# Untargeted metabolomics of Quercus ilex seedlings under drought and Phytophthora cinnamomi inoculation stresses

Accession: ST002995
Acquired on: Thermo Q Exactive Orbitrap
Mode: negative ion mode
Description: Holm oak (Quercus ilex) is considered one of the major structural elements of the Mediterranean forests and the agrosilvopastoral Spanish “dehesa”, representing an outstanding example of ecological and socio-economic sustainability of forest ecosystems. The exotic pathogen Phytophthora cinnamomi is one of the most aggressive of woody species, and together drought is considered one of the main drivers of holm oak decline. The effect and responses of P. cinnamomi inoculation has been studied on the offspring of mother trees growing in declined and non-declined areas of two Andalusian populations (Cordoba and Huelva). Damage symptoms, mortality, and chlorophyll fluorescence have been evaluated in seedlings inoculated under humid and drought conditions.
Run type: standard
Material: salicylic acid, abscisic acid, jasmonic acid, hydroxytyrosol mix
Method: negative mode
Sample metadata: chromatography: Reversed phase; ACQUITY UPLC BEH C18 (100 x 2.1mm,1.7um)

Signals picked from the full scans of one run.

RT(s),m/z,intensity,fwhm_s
641,337.184,1.9e5,12
641,659.104,1.8e5,19
641,314.168,1.5e5,5
641,112.940,1.1e5,6
642,423.161,1.7e5,16
642,149.024,1.1e5,11
643,271.228,5.9e5,4
643,208.054,1.1e5,19
644,606.853,1.4e5,28
645,159.030,1.3e5,11
645,570.900,1.2e5,15
645,180.922,1.2e5,22
645,334.869,1.2e5,7
645,504.882,1.1e5,5
645,269.122,1.1e5,13
645,405.883,1.0e5,13
645,148.061,9.8e4,10
645,193.071,9.0e4,7
646,380.872,1.5e5,218
646,248.581,1.4e5,4
646,268.868,1.1e5,7
646,316.966,1.1e5,8
646,387.114,1.0e5,6
646,371.134,9.2e4,7
646,421.188,6.8e5,4
646,91.460,2.3e5,11
646,275.038,9.1e4,12
646,823.845,8.8e4,15
647,128.950,8.6e5,287
647,568.902,2.0e5,16
647,297.243,2.0e5,5
647,584.916,1.4e5,15
647,204.970,1.2e5,7
647,96.973,1.2e5,9
647,367.231,1.0e5,11
648,102.932,1.0e6,316
648,113.153,2.2e5,27
648,600.854,1.6e5,114
648,199.932,1.1e5,22
649,349.241,2.0e5,5
